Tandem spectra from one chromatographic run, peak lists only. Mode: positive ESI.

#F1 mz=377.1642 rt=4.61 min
Ion m/z, RA
105.034, 0.227
145.071, 0.082
160.992, 0.096
179.003, 0.236
191.059, 0.094
197.013, 0.402
197.085, 0.207
206.089, 0.098
209.069, 0.128
215.024, 0.638
216.027, 0.051
255.055, 0.047
258.103, 1.000
259.106, 0.047
277.076, 0.088
295.087, 0.456
296.091, 0.067
313.098, 0.252

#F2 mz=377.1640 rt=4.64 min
Ion m/z, RA
105.034, 0.256
145.071, 0.084
149.060, 0.068
160.992, 0.095
179.003, 0.228
191.059, 0.118
197.013, 0.415
197.084, 0.231
206.089, 0.129
209.069, 0.141
215.024, 0.749
233.035, 0.068
255.058, 0.059
258.103, 1.000
277.075, 0.100
295.087, 0.464
296.091, 0.089
313.096, 0.316

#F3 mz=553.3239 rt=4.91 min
Ion m/z, RA
109.100, 0.036
121.065, 0.046
184.074, 0.066
194.117, 0.737
195.121, 0.087
239.141, 0.064
279.207, 0.190
299.138, 0.046
307.202, 1.000
308.204, 0.250
317.172, 0.046
335.197, 0.161
336.200, 0.038
337.106, 0.065
550.342, 0.040
550.381, 0.079
551.307, 0.086
551.390, 0.245

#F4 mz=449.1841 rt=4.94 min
Ion m/z, RA
104.049, 0.173
106.065, 0.147
121.065, 0.174
124.086, 0.387
133.064, 0.385
134.060, 0.342
150.055, 0.423
154.095, 0.140
186.034, 0.185
204.044, 1.000
216.137, 0.302
218.153, 0.275
225.112, 0.148
278.139, 0.815
326.105, 0.156
447.234, 0.148
447.273, 0.178
449.183, 0.971

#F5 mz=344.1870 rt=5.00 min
Ion m/z, RA
93.068, 0.083
95.047, 0.046
105.033, 1.000
105.070, 0.051
106.035, 0.103
109.101, 0.048
121.064, 0.057
135.045, 0.058
149.060, 0.068
149.094, 0.042
157.123, 0.046
163.076, 0.887
163.148, 0.048
164.078, 0.119
179.069, 0.070
188.108, 0.040
232.183, 0.048
293.209, 0.041

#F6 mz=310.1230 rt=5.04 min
Ion m/z, RA
71.013, 0.181
79.055, 0.057
93.068, 0.075
95.085, 0.058
100.021, 0.165
107.085, 0.066
109.100, 0.101
116.016, 0.262
118.032, 0.248
125.097, 0.092
127.110, 0.055
131.085, 0.066
133.102, 0.060
141.127, 0.262
163.112, 0.070
166.956, 1.000
168.953, 0.076
184.966, 0.098

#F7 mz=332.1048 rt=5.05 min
Ion m/z, RA
105.033, 0.237
106.036, 0.022
140.015, 0.028
149.059, 1.000
150.063, 0.108
227.116, 0.020

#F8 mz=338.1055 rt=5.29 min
Ion m/z, RA
85.028, 1.000
91.056, 0.267
93.070, 0.279
105.034, 0.332
105.069, 0.339
119.083, 0.317
131.087, 0.287
135.080, 0.324
135.116, 0.269
147.079, 0.332
147.115, 0.292
151.075, 0.279
159.114, 0.239
197.011, 0.377
215.020, 0.259
335.215, 0.389
336.221, 0.821
338.105, 0.923

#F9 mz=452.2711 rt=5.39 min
Ion m/z, RA
124.075, 0.030
140.068, 0.030
194.116, 1.000
195.119, 0.104
223.143, 0.028
239.137, 0.105
251.211, 0.023
279.204, 0.075
307.199, 0.274
308.202, 0.047
449.282, 0.020
452.268, 0.041

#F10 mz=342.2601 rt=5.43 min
Ion m/z, RA
85.027, 0.813
86.030, 0.099
99.081, 0.062
105.032, 1.000
105.070, 0.084
106.037, 0.093
107.085, 0.081
109.062, 0.064
121.063, 0.099
144.101, 0.193
163.074, 0.974
164.076, 0.106
225.103, 0.067
239.116, 0.066
253.137, 0.053
283.186, 0.120
313.154, 0.250
342.260, 0.365

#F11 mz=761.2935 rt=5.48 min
Ion m/z, RA
241.132, 0.049
299.136, 0.753
300.140, 0.139
313.152, 0.074
457.157, 0.059
458.160, 0.031
475.166, 1.000
476.170, 0.316
477.173, 0.052

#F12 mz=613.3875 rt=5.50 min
Ion m/z, RA
127.111, 0.106
135.115, 0.047
141.017, 0.303
149.131, 0.049
159.028, 0.059
161.131, 0.056
189.160, 0.055
201.163, 0.087
203.178, 0.056
215.177, 0.101
255.208, 0.133
297.255, 0.049
355.332, 0.066
365.316, 0.355
366.320, 0.106
383.327, 1.000
384.330, 0.307
401.337, 0.051

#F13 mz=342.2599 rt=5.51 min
Ion m/z, RA
85.027, 0.470
93.069, 0.083
95.047, 0.044
105.032, 1.000
106.037, 0.054
107.048, 0.046
107.084, 0.065
109.062, 0.032
109.098, 0.049
131.084, 0.056
144.098, 0.037
147.117, 0.036
163.074, 0.889
164.077, 0.067
197.011, 0.037
209.058, 0.113
215.021, 0.054
342.258, 0.105

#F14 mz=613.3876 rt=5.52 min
Ion m/z, RA
127.111, 0.106
141.017, 0.313
159.027, 0.078
175.147, 0.050
189.163, 0.064
201.163, 0.108
203.176, 0.056
215.177, 0.078
255.207, 0.096
273.219, 0.053
355.334, 0.054
365.316, 0.328
366.319, 0.096
381.312, 0.059
383.327, 1.000
384.331, 0.289
401.336, 0.074
559.358, 0.080

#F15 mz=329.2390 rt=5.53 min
Ion m/z, RA
81.070, 0.041
84.043, 0.105
93.070, 0.047
95.083, 0.049
105.032, 0.254
109.098, 0.042
121.063, 0.042
121.101, 0.035
123.115, 0.036
129.065, 0.064
130.048, 0.484
131.052, 0.039
133.097, 0.036
135.115, 0.038
147.076, 0.088
149.058, 1.000
200.198, 0.061
265.212, 0.046

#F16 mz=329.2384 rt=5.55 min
Ion m/z, RA
84.044, 0.041
93.069, 0.049
95.085, 0.068
105.033, 0.181
105.067, 0.057
109.100, 0.039
123.115, 0.040
129.064, 0.036
130.048, 0.224
133.101, 0.032
135.112, 0.045
147.076, 0.058
149.058, 1.000
151.108, 0.047
163.146, 0.033
200.198, 0.031
265.216, 0.033
327.248, 0.052

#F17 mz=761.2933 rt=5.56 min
Ion m/z, RA
241.132, 0.045
299.136, 0.808
300.139, 0.160
457.154, 0.062
458.158, 0.023
475.165, 1.000
476.169, 0.322
477.169, 0.053

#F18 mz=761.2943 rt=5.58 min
Ion m/z, RA
241.129, 0.031
299.135, 1.000
300.139, 0.187
301.146, 0.028
457.156, 0.047
475.165, 0.936
476.167, 0.219
477.169, 0.055

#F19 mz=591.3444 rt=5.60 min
Ion m/z, RA
133.099, 0.041
141.016, 0.201
149.130, 0.036
159.027, 0.103
173.095, 0.039
175.111, 0.038
227.126, 0.054
243.209, 0.040
261.220, 0.065
267.171, 0.051
269.187, 0.051
379.296, 0.134
380.298, 0.052
397.305, 1.000
398.309, 0.303
399.312, 0.038
415.314, 0.146
416.318, 0.037

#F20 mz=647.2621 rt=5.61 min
Ion m/z, RA
149.058, 0.056
190.084, 0.064
205.095, 0.059
255.110, 0.090
287.136, 0.051
299.135, 1.000
300.139, 0.225
301.115, 0.106
327.132, 0.093
329.149, 0.071
333.199, 0.151
335.215, 0.149
337.101, 0.843
338.104, 0.101
441.160, 0.153
443.174, 0.136
515.225, 0.050
647.262, 0.518

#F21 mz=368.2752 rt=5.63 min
Ion m/z, RA
81.069, 0.070
85.027, 1.000
86.030, 0.039
91.053, 0.025
95.084, 0.062
107.085, 0.028
109.100, 0.071
119.084, 0.031
123.114, 0.069
133.100, 0.065
137.094, 0.024
144.100, 0.200
147.115, 0.040
157.046, 0.032
163.147, 0.044
189.161, 0.085
207.171, 0.029
368.275, 0.597

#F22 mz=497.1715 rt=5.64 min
Ion m/z, RA
89.059, 0.014
107.083, 0.010
121.064, 0.014
133.096, 0.010
149.059, 0.013
156.074, 0.009
157.082, 0.013
233.075, 0.107
234.080, 0.016
261.107, 0.053
305.102, 0.012
375.136, 0.010
381.038, 0.010
381.088, 0.103
382.093, 0.038
494.304, 0.012
495.287, 0.011
497.171, 1.000

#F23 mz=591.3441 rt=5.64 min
Ion m/z, RA
125.095, 0.073
133.099, 0.052
141.016, 0.209
159.027, 0.084
189.110, 0.079
213.110, 0.064
227.125, 0.154
261.218, 0.074
379.295, 0.106
383.205, 0.087
397.220, 0.053
397.306, 1.000
398.308, 0.260
399.312, 0.066
401.216, 0.089
413.299, 0.054
415.314, 0.107
589.364, 0.062

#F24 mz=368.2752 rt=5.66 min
Ion m/z, RA
81.068, 0.056
85.027, 1.000
86.031, 0.060
93.070, 0.035
95.084, 0.089
105.068, 0.035
107.084, 0.036
109.100, 0.080
110.069, 0.091
119.084, 0.045
123.115, 0.051
133.100, 0.073
144.101, 0.179
147.115, 0.063
156.075, 0.068
163.146, 0.038
189.161, 0.112
368.275, 0.532

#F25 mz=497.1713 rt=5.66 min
Ion m/z, RA
149.059, 0.007
150.060, 0.009
157.080, 0.009
233.075, 0.294
234.079, 0.042
261.107, 0.015
305.096, 0.012
375.137, 0.007
381.089, 0.262
382.093, 0.066
383.095, 0.012
497.172, 1.000

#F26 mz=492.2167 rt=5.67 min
Ion m/z, RA
105.032, 0.168
149.023, 0.059
149.058, 1.000
150.061, 0.094
163.074, 0.034
193.048, 0.028
193.083, 0.062
233.076, 0.278
381.089, 0.260
489.310, 0.037
490.290, 0.027
490.316, 0.025

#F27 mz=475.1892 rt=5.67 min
Ion m/z, RA
105.031, 0.193
109.100, 0.027
121.062, 0.023
147.114, 0.023
149.025, 0.029
149.058, 1.000
150.060, 0.096
163.072, 0.088
163.111, 0.022
164.075, 0.025
193.085, 0.053
257.095, 0.053
261.106, 0.046
355.167, 0.035
361.118, 0.030
429.328, 0.031
473.235, 0.032
473.286, 0.054

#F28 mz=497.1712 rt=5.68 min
Ion m/z, RA
105.033, 0.014
109.101, 0.006
129.051, 0.043
133.086, 0.009
161.035, 0.008
163.076, 0.006
233.076, 0.257
234.079, 0.035
261.107, 0.017
277.064, 0.102
278.068, 0.010
299.132, 0.006
305.092, 0.008
375.136, 0.009
381.089, 0.233
382.095, 0.053
383.099, 0.006
497.172, 1.000

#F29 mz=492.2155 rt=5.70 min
Ion m/z, RA
105.032, 0.365
105.068, 0.050
129.050, 0.117
147.118, 0.051
149.021, 0.171
149.058, 1.000
150.059, 0.104
163.073, 0.734
164.076, 0.067
193.085, 0.069
233.077, 0.347
277.065, 0.454
375.139, 0.087
381.091, 0.311
489.302, 0.070
490.268, 0.066
490.313, 0.101
490.346, 0.059

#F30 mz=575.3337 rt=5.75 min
Ion m/z, RA
97.099, 0.098
107.084, 0.078
125.094, 0.404
143.103, 0.070
171.100, 0.199
189.110, 0.429
227.125, 0.514
245.135, 0.186
261.107, 0.614
262.108, 0.112
335.214, 0.109
337.100, 1.000
338.101, 0.153
365.129, 0.302
369.224, 0.190
387.233, 0.258
415.229, 0.131
539.316, 0.095

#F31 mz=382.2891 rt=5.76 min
Ion m/z, RA
107.085, 0.040
109.099, 0.032
119.082, 0.053
133.101, 0.045
134.981, 0.090
145.102, 0.032
147.117, 0.054
152.993, 0.295
159.114, 0.046
162.977, 0.324
180.987, 1.000
181.989, 0.044
198.998, 0.167
210.964, 0.032
228.976, 0.067
255.208, 0.044
293.207, 0.050
311.119, 0.037

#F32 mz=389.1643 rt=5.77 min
Ion m/z, RA
85.028, 0.096
93.068, 0.081
105.035, 0.058
123.003, 0.134
149.057, 0.069
159.017, 0.131
163.037, 0.131
177.026, 0.342
195.036, 0.057
202.968, 0.175
231.035, 0.106
259.033, 0.370
277.041, 0.479
287.099, 0.147
315.093, 0.171
333.102, 1.000
334.102, 0.069
389.164, 0.986

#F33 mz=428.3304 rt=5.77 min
Ion m/z, RA
91.053, 0.080
105.068, 0.111
107.083, 0.224
111.043, 0.082
119.084, 0.681
121.062, 0.079
133.063, 1.000
135.078, 0.452
147.061, 0.135
152.993, 0.106
180.988, 0.145
285.240, 0.081
296.253, 0.073
364.318, 0.161
365.318, 0.094
382.326, 0.784
383.329, 0.322
428.330, 0.308

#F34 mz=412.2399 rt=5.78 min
Ion m/z, RA
91.053, 0.036
105.068, 0.022
107.083, 0.112
117.070, 0.028
119.083, 1.000
120.087, 0.048
133.063, 0.037
135.078, 0.155
152.992, 0.031
162.977, 0.042
180.987, 0.115
198.996, 0.040

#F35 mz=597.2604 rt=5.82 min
Ion m/z, RA
227.115, 0.019
253.129, 0.018
271.103, 0.016
285.118, 0.025
297.119, 0.411
298.123, 0.086
299.135, 0.046
311.134, 0.404
312.137, 0.082
313.148, 0.040
464.211, 0.013
465.219, 0.016
524.231, 0.013
537.245, 0.013
580.241, 0.015
595.297, 0.021
595.333, 0.020
597.261, 1.000

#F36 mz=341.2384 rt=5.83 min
Ion m/z, RA
81.069, 0.047
86.096, 0.044
88.038, 0.074
93.069, 0.054
95.082, 0.085
105.032, 1.000
105.068, 0.062
106.035, 0.060
111.079, 0.065
121.062, 0.077
121.099, 0.059
133.059, 0.177
135.076, 0.052
135.115, 0.049
149.056, 0.045
153.090, 0.046
163.074, 0.826
247.079, 0.046

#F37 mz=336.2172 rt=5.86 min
Ion m/z, RA
95.048, 0.198
105.032, 0.536
105.069, 0.259
106.035, 0.180
145.085, 0.180
147.113, 0.234
149.057, 0.434
150.061, 0.296
178.996, 0.198
197.010, 0.337
215.020, 0.270
247.083, 0.203
285.060, 0.247
294.239, 0.660
305.292, 0.190
334.203, 0.217
334.316, 0.226
336.218, 1.000

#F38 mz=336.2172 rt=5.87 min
Ion m/z, RA
81.068, 0.404
89.023, 0.350
93.068, 0.301
95.057, 0.265
95.084, 0.255
105.031, 0.670
105.069, 0.307
149.057, 1.000
150.061, 0.299
163.073, 0.294
180.135, 0.291
195.097, 0.294
215.022, 0.832
259.080, 0.263
294.239, 0.696
305.291, 0.312
334.318, 0.296
336.217, 0.927

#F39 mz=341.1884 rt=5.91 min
Ion m/z, RA
81.068, 0.056
91.053, 0.049
105.031, 0.955
105.069, 0.066
106.036, 0.058
107.084, 0.048
111.042, 0.043
119.085, 0.055
123.078, 0.044
137.058, 0.193
138.061, 0.043
143.083, 0.048
147.117, 0.041
149.059, 0.056
163.073, 1.000
164.078, 0.066
285.124, 0.065
341.189, 0.466

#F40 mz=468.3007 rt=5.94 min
Ion m/z, RA
86.094, 0.039
93.068, 0.037
104.106, 0.262
105.068, 0.035
107.085, 0.051
109.099, 0.039
124.998, 0.052
151.108, 0.038
159.114, 0.052
163.074, 0.054
184.071, 1.000
185.072, 0.087
186.074, 0.044
341.123, 0.036
450.289, 0.055
465.270, 0.041
466.269, 0.038
468.303, 0.159

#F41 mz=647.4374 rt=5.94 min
Ion m/z, RA
149.059, 0.052
331.184, 0.029
333.198, 0.043
335.214, 1.000
336.219, 0.165
337.100, 0.787
337.230, 0.095
338.104, 0.098

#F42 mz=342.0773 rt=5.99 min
Ion m/z, RA
77.037, 0.034
95.048, 0.079
105.032, 1.000
106.035, 0.086
149.057, 0.565
150.061, 0.059
150.982, 0.189
163.073, 0.163
168.991, 0.068
176.996, 0.039
194.971, 0.050
195.007, 0.093
212.981, 0.134
230.990, 0.050
238.997, 0.188
265.008, 0.046
283.023, 0.211
284.024, 0.034

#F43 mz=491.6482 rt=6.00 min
Ion m/z, RA
105.032, 0.401
106.035, 0.031
149.058, 0.630
150.061, 0.066
178.999, 0.036
197.009, 0.068
215.019, 0.118
267.050, 0.061
273.073, 0.027
285.061, 0.096
334.092, 1.000
335.094, 0.131
336.090, 0.025
345.059, 0.033
371.075, 0.119
389.085, 0.096
475.099, 0.285
476.102, 0.079

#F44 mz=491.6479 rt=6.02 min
Ion m/z, RA
105.032, 0.396
106.035, 0.031
149.057, 0.625
150.061, 0.063
178.999, 0.036
197.009, 0.072
215.019, 0.110
267.050, 0.060
273.073, 0.027
285.060, 0.094
334.091, 1.000
335.094, 0.122
345.060, 0.034
371.074, 0.120
372.078, 0.027
389.085, 0.095
475.099, 0.282
476.102, 0.075

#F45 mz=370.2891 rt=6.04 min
Ion m/z, RA
60.081, 0.022
85.027, 1.000
93.068, 0.025
95.083, 0.020
105.032, 0.089
107.084, 0.042
109.098, 0.024
121.099, 0.045
135.115, 0.058
144.100, 0.124
145.098, 0.024
149.057, 0.281
149.131, 0.033
191.176, 0.058
209.187, 0.061
311.217, 0.123
312.221, 0.027
370.290, 0.518

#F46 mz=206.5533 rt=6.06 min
Ion m/z, RA
56.966, 0.061
77.039, 0.116
95.046, 0.257
105.032, 1.000
106.036, 0.065
150.983, 0.061
160.991, 0.098
168.991, 0.050
178.998, 0.395
180.004, 0.047
197.008, 0.744

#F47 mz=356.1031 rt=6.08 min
Ion m/z, RA
105.032, 0.479
106.035, 0.021
149.057, 1.000
150.061, 0.042
163.073, 0.023
178.998, 0.040
197.008, 0.071
215.018, 0.134
267.048, 0.035
285.057, 0.026
311.077, 0.041

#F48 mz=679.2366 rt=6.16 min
Ion m/z, RA
335.213, 0.045
337.098, 0.546
338.101, 0.107
339.104, 0.021
365.129, 1.000
366.132, 0.214
367.139, 0.035
369.190, 0.035
501.339, 0.030
677.431, 0.025

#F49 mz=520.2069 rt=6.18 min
Ion m/z, RA
99.041, 0.030
105.031, 0.117
149.057, 1.000
150.059, 0.130
184.070, 0.067
193.083, 0.097
337.120, 0.043
517.371, 0.027

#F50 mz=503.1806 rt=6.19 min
Ion m/z, RA
99.042, 0.038
105.031, 0.120
149.057, 1.000
150.060, 0.100
193.083, 0.050
282.078, 0.035
501.328, 0.021

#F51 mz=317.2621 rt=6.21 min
Ion m/z, RA
81.069, 0.046
83.084, 0.023
95.047, 0.022
95.083, 0.064
97.099, 0.026
105.031, 0.399
106.035, 0.036
107.083, 0.024
109.098, 0.045
119.082, 0.021
123.115, 0.029
133.098, 0.031
137.129, 0.021
141.125, 0.023
147.113, 0.022
149.057, 1.000
150.060, 0.115

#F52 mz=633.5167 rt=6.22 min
Ion m/z, RA
95.083, 0.075
97.099, 0.079
111.114, 0.070
141.125, 0.153
149.056, 0.226
155.140, 0.214
161.128, 0.076
165.124, 0.077
245.221, 0.187
253.248, 0.191
263.232, 0.316
279.227, 0.114
281.242, 0.625
282.246, 0.137
299.252, 1.000
300.256, 0.168
337.096, 0.207
339.244, 0.108

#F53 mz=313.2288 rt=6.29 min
Ion m/z, RA
105.031, 0.355
106.034, 0.023
149.057, 1.000
150.060, 0.061
275.194, 0.020
293.205, 0.208
294.209, 0.039
313.228, 0.329

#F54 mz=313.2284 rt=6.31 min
Ion m/z, RA
95.047, 0.022
105.031, 0.390
106.035, 0.028
149.056, 1.000
150.060, 0.062
293.204, 0.126
294.210, 0.028
313.228, 0.334

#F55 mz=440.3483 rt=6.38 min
Ion m/z, RA
85.099, 0.367
89.057, 0.617
95.083, 0.101
99.111, 0.105
105.032, 0.147
109.099, 0.138
133.082, 1.000
149.057, 0.094
161.128, 0.169
177.108, 0.250
180.984, 0.172
185.128, 0.089
195.116, 0.182
239.141, 0.095
283.170, 0.476
335.274, 0.089
423.320, 0.233
424.322, 0.090

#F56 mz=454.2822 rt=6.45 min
Ion m/z, RA
95.083, 0.021
98.982, 0.027
109.098, 0.022
155.007, 0.050
239.231, 0.023
282.273, 0.151
283.275, 0.026
313.267, 1.000
314.270, 0.186
315.272, 0.025

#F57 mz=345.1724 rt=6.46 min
Ion m/z, RA
105.031, 1.000
105.068, 0.062
106.034, 0.121
107.082, 0.041
119.083, 0.079
121.096, 0.047
131.084, 0.053
135.113, 0.045
145.097, 0.068
157.095, 0.044
159.114, 0.091
163.072, 0.977
164.074, 0.050
173.131, 0.038
197.009, 0.036
233.050, 0.066
289.110, 0.218
345.172, 0.344

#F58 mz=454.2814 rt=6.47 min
Ion m/z, RA
85.099, 0.039
95.083, 0.029
98.983, 0.024
155.007, 0.051
239.233, 0.028
282.273, 0.198
283.275, 0.056
313.266, 1.000
314.270, 0.245

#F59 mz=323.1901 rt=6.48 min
Ion m/z, RA
81.067, 0.028
93.067, 0.031
95.084, 0.030
105.031, 0.045
105.067, 0.033
109.002, 0.101
109.098, 0.039
133.098, 0.031
135.112, 0.040
136.996, 1.000
137.056, 0.043
149.057, 0.044
155.007, 0.165
167.081, 0.034
178.996, 0.023
211.068, 0.051
215.015, 0.029
223.068, 0.028

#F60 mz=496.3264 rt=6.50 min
Ion m/z, RA
86.094, 0.055
104.104, 0.242
124.996, 0.068
184.069, 1.000
185.071, 0.063
258.104, 0.028
313.266, 0.051
478.316, 0.036
496.327, 0.175

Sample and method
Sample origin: Homo sapiens
Acquired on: maXis
Preparation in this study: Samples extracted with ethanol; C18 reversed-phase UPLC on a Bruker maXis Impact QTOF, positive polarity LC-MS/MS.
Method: C18 RP-UPLC maXis Impact positive mode
Clinical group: healthy late preterm infant
Material: feces
